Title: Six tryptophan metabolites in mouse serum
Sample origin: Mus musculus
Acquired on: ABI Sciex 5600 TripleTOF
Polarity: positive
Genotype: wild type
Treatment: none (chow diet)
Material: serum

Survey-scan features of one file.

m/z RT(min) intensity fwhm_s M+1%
858.5283 7.73 2.5e2 10 -
113.9624 7.73 1.9e2 83 -
970.5811 7.73 1.5e2 44 -
983.7407 7.81 1.3e3 8 -
991.2238 7.81 6.7e2 10 -
986.9804 7.81 4.0e2 13 -
885.8621 7.81 1.8e2 13 165
992.0994 7.86 2.8e2 21 77
909.5542 7.86 1.8e2 28 -
474.3259 7.86 1.5e2 16 -
56.0115 7.86 1.1e2 23 -
479.2828 7.90 1.3e3 13 -
922.5509 7.90 4.6e2 23 -
866.2862 7.90 3.5e2 26 -
922.8798 7.90 3.3e2 23 95
964.3457 7.90 3.0e2 13 -
905.5555 7.90 3.0e2 18 -
814.5066 7.90 2.4e2 13 -
807.4981 7.90 2.1e2 26 -
842.0211 7.90 1.9e2 28 -
930.5572 7.90 1.9e2 18 -
904.9575 7.90 1.7e2 18 -
217.1048 7.90 1.4e2 26 -
949.0660 7.90 1.4e2 21 -
960.5920 7.94 5.4e2 13 -
826.5111 7.94 5.1e2 8 -
916.5392 7.94 4.0e2 18 -
885.5206 7.94 3.9e2 21 -
993.5977 7.94 3.7e2 23 -
239.1249 7.94 3.4e2 23 -
982.5938 7.94 3.3e2 18 -
703.4396 7.94 3.2e2 13 -
869.7871 7.94 2.7e2 21 -
959.2307 7.94 2.5e2 13 -
987.8556 7.94 2.4e2 18 -
860.7498 7.94 2.2e2 16 -
310.1670 7.94 2.1e2 10 -
236.1672 7.94 1.9e2 54 -
703.6863 7.94 1.6e2 18 -
163.0752 7.94 1.4e2 18 -
996.5888 7.99 3.4e2 26 64
922.3264 7.99 3.1e2 18 -
949.5761 7.99 3.0e2 26 -
786.7397 7.99 2.5e2 16 -
952.5836 7.99 2.1e2 21 -
186.9563 7.99 1.3e2 21 -
186.2212 8.03 3.6e2 8 -
959.5659 8.03 2.0e2 26 -
991.6078 8.03 1.9e2 31 -
937.5584 8.03 1.7e2 10 -
901.5500 8.03 1.7e2 21 -
323.0573 8.07 5.3e2 18 -
979.5818 8.07 3.7e2 21 -
968.5931 8.07 3.1e2 21 -
898.0608 8.07 2.7e2 10 -
842.5233 8.07 2.5e2 21 -
994.2086 8.07 2.5e2 26 -
912.5473 8.07 2.4e2 13 -
947.5637 8.07 2.4e2 21 -
842.2782 8.07 2.1e2 21 -
946.5756 8.07 2.0e2 10 -
990.6059 8.07 1.8e2 18 -
829.5079 8.07 1.6e2 13 -
874.5196 8.07 1.2e2 16 -
416.9947 8.12 6.2e2 21 42
953.3382 8.12 3.1e2 13 -
925.5657 8.12 2.2e2 28 -
925.8197 8.12 1.9e2 16 -
893.1543 8.12 1.1e2 23 -
195.0987 8.16 1.3e3 8 -
269.0993 8.16 9.3e2 16 -
523.3068 8.16 8.8e2 16 34
227.1267 8.16 5.3e2 16 -
245.1364 8.16 4.5e2 10 -
171.1007 8.16 3.8e2 16 -
981.6021 8.16 2.4e2 28 89
918.3730 8.16 2.3e2 16 -
938.1762 8.16 2.1e2 18 -
953.0865 8.16 1.6e2 26 171
367.0208 8.20 6.4e2 18 -
405.2451 8.20 4.7e2 18 -
215.1277 8.20 2.4e2 13 -
985.0023 8.20 2.2e2 21 -
893.5438 8.20 1.9e2 34 -
931.5591 8.20 1.8e2 26 -
984.8176 8.20 1.6e2 18 -
876.5397 8.20 1.6e2 23 -
946.7554 8.20 1.3e2 23 -
984.6012 8.25 5.4e2 13 -
956.5760 8.25 3.8e2 18 -
962.9892 8.25 3.5e2 16 -
940.7784 8.25 3.3e2 10 -
994.5889 8.25 3.1e2 16 72
990.4086 8.25 3.0e2 23 -
904.5523 8.25 1.8e2 36 -
999.8030 8.25 1.8e2 13 -
351.0155 8.25 1.8e2 16 -
964.5853 8.25 1.8e2 16 72
299.1423 8.25 1.6e2 18 -
979.0796 8.25 1.4e2 16 -
236.9387 8.25 1.2e2 28 -
968.3923 8.29 2.8e2 21 -
918.5643 8.29 2.7e2 18 -
963.1916 8.29 2.5e2 18 -
939.5750 8.29 2.5e2 31 -
281.1352 8.29 2.5e2 16 -
190.9311 8.29 2.1e2 39 -
982.0083 8.29 2.0e2 21 -
998.6024 8.29 1.6e2 18 -
994.8033 8.29 1.6e2 13 -
298.0500 8.29 1.5e2 16 -
208.9433 8.29 1.5e2 28 -
934.5679 8.29 1.4e2 23 -
249.1099 8.38 1.4e3 16 -
567.3342 8.38 6.9e2 16 30
191.1053 8.38 2.5e2 8 -
685.3952 8.38 1.8e2 13 -
987.6185 8.38 1.5e2 21 -
72.9363 8.38 7.1e1 10 -
98.9606 8.38 6.2e1 10 -
197.1143 8.42 1.0e3 10 -
157.1219 8.42 1.0e3 8 -
449.2708 8.42 4.6e2 18 -
84.9940 8.42 6.0e1 10 -
193.1220 8.55 1.7e2 39 -
450.2736 8.55 1.6e2 16 -
569.1980 8.59 1.2e3 13 -
303.0727 8.59 1.2e3 18 -
121.0996 8.59 1.1e3 10 -
273.9019 8.59 9.8e2 18 -
153.0899 8.59 9.0e2 16 -
545.2201 8.59 9.0e2 10 -
143.1063 8.59 7.5e2 13 -
298.0684 8.59 6.3e2 16 -
304.0754 8.59 4.9e2 16 -
617.2006 8.59 3.1e2 16 -
344.0993 8.59 3.1e2 16 -
140.0679 8.59 2.0e2 34 -
119.0845 8.59 1.8e2 18 -
81.0694 8.59 1.8e2 16 -
568.1898 8.63 1.1e3 13 -
249.1072 8.63 1.0e3 10 -
274.9935 8.63 9.7e2 10 -
611.3562 8.63 9.1e2 13 -
590.1713 8.63 8.9e2 16 -
266.1271 8.63 8.5e2 16 -
494.3027 8.63 5.8e2 13 -
215.0587 8.63 5.4e2 13 -
251.1250 8.63 4.8e2 36 -
143.0527 8.63 4.7e2 13 -
295.1512 8.63 4.5e2 31 -
346.0699 8.63 3.2e2 16 -
83.9959 8.63 3.2e2 16 -
60.0441 8.63 2.3e2 137 -
571.1980 8.63 2.1e2 16 -
62.8660 8.63 1.0e2 23 -
112.9549 8.68 9.4e2 67 -
493.2965 8.68 7.4e2 21 -
96.9599 8.68 5.3e2 16 -
209.1166 8.68 4.4e2 13 -
384.2456 8.68 4.2e2 18 -
117.9340 8.68 3.1e2 34 -
53.8436 8.68 6.8e1 28 -
305.0689 8.72 4.4e2 16 -
655.3838 8.76 7.6e2 10 -
273.1692 8.76 1.3e2 16 -
309.1323 8.81 3.0e2 18 -
98.9609 8.81 1.4e2 21 -
209.1145 8.85 1.2e3 8 -
537.3230 8.85 7.8e2 18 -
130.9656 8.85 7.6e2 98 -
253.1405 8.85 3.1e2 26 -
190.9321 8.85 1.9e2 44 -
123.1161 8.85 1.7e2 28 -
515.3382 8.85 1.4e2 18 -
205.1192 8.85 1.4e2 23 -
283.0468 8.85 7.6e1 26 -
417.1650 8.89 2.4e2 16 -
532.3701 8.89 1.8e2 16 -
149.0227 8.89 1.5e2 23 -
392.2848 8.89 1.2e2 21 -
114.9711 8.89 7.2e1 18 -
699.4156 8.94 4.2e2 8 -
355.1710 8.94 3.7e2 18 -
293.1342 8.94 2.8e2 13 -
420.2321 8.94 2.5e2 10 -
255.1557 8.94 2.0e2 23 -
128.9502 8.94 1.8e2 34 -
197.1165 8.94 1.5e2 10 -
108.0808 8.94 1.3e2 47 -
255.1207 8.94 1.2e2 10 -
279.0953 8.94 1.0e2 18 -
77.3425 8.94 8.9e1 34 -
361.2016 8.98 4.4e2 13 -
551.3025 8.98 2.4e2 21 -
267.1573 8.98 1.6e2 10 -
375.2351 8.98 1.5e2 16 -
285.1685 8.98 1.4e2 10 -
68.9932 8.98 1.1e2 96 -
110.9603 8.98 8.0e1 21 -
